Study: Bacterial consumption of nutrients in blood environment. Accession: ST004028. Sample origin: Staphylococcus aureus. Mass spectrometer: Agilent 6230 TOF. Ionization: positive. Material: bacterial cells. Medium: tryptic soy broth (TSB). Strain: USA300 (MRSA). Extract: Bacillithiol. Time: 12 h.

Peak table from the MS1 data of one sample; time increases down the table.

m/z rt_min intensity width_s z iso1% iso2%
719.420 1.59 3.8e4 4 - - -
679.459 1.59 3.7e4 6 - - -
674.507 1.59 3.5e4 5 - - -
700.451 1.59 2.6e4 4 - - -
354.136 1.59 2.3e4 5 - - -
276.151 1.59 2.1e4 5 - - -
300.117 1.59 1.9e4 11 - - -
400.182 1.59 1.9e4 5 - - -
244.128 1.59 1.8e4 5 - - -
462.219 1.59 1.7e4 24 1 44 -
228.198 1.59 1.3e4 7 - - -
437.220 1.59 1.2e4 8 - - -
244.194 1.59 1.0e4 82 - - -
400.316 1.59 9.4e3 11 - - -
113.105 1.59 8.6e3 7 - - -
451.213 1.59 8.0e3 6 - - -
90.055 1.60 3.5e4 9 - - -
352.160 1.60 3.3e4 5 - - -
435.207 1.60 2.6e4 69 - - -
356.149 1.60 2.2e4 4 - - -
471.115 1.60 2.1e4 49 - - -
453.213 1.60 2.1e4 15 - - -
561.237 1.60 2.0e4 155 - - -
203.109 1.60 1.9e4 10 - - -
115.087 1.60 1.9e4 7 - - -
519.221 1.60 1.5e4 5 - - -
138.055 1.60 1.3e4 6 - - -
376.196 1.60 1.1e4 13 - - -
159.110 1.60 1.1e4 6 - - -
542.255 1.60 8.7e3 31 - - -
587.279 1.60 8.6e3 49 - - -
691.391 1.62 5.0e4 6 1 41 -
281.118 1.62 4.7e4 8 - - -
164.094 1.62 3.8e4 10 - - -
298.135 1.62 3.5e4 8 - - -
278.216 1.62 2.4e4 22 - - -
159.081 1.62 2.1e4 5 - - -
355.134 1.62 1.7e4 7 - - -
173.093 1.62 1.7e4 8 - - -
341.161 1.62 1.6e4 8 - - -
686.436 1.62 1.5e4 4 - - -
473.112 1.62 1.5e4 17 - - -
487.365 1.62 1.4e4 10 - - -
195.122 1.62 1.1e4 9 - - -
377.196 1.62 9.8e3 15 - - -
465.256 1.62 9.6e3 42 - - -
397.215 1.62 9.5e3 8 - - -
460.286 1.62 8.6e3 6 - - -
371.228 1.62 8.2e3 9 - - -
338.160 1.62 8.2e3 7 - - -
458.384 1.62 8.1e3 52 - - -
146.982 1.62 7.0e3 13 - - -
525.234 1.62 6.8e3 42 - - -
200.097 1.64 4.1e4 9 - - -
677.374 1.64 3.8e4 6 1 35 -
75.090 1.64 3.1e4 9 - - -
291.198 1.64 2.9e4 9 - - -
654.233 1.64 2.3e4 11 1 37 -
405.095 1.64 1.9e4 4 - - -
676.213 1.64 1.8e4 11 1 36 -
355.288 1.64 1.7e4 77 - - -
318.174 1.64 1.7e4 4 - - -
91.075 1.64 1.5e4 9 - - -
455.191 1.64 1.3e4 8 - - -
92.071 1.64 1.3e4 10 - - -
98.061 1.64 1.2e4 10 - - -
294.120 1.64 9.1e3 6 - - -
279.214 1.64 7.1e3 20 - - -
129.103 1.65 4.6e4 14 - - -
87.056 1.65 4.2e4 7 - - -
665.431 1.65 2.9e4 11 1 39 -
660.491 1.65 2.4e4 6 - - -
178.113 1.65 2.0e4 6 - - -
541.248 1.65 1.9e4 238 - - -
167.128 1.65 1.6e4 4 - - -
235.143 1.65 1.3e4 10 - - -
85.081 1.65 1.3e4 16 - - -
221.132 1.65 1.3e4 5 - - -
174.148 1.65 1.2e4 11 - - -
307.167 1.65 1.2e4 7 - - -
359.231 1.65 1.1e4 11 - - -
156.067 1.65 1.1e4 5 - - -
347.249 1.65 9.5e3 4 - - -
433.209 1.65 9.2e3 4 - - -
765.484 1.65 8.1e3 9 - - -
309.116 1.67 5.0e4 5 - - -
358.239 1.67 4.3e4 5 - - -
121.117 1.67 4.1e4 14 - - -
317.275 1.67 3.8e4 6 - - -
329.154 1.67 2.9e4 6 - - -
468.170 1.67 1.7e4 4 - - -
169.069 1.67 1.7e4 77 - - -
901.449 1.67 1.1e4 5 - - -
93.091 1.67 8.5e3 8 - - -
395.363 1.67 7.8e3 258 - - -
295.111 1.67 7.6e3 4 - - -
71.050 1.67 6.6e3 8 - - -
160.099 1.69 4.9e4 8 - - -
649.345 1.69 4.3e4 6 1 36 -
88.040 1.69 3.4e4 13 - - -
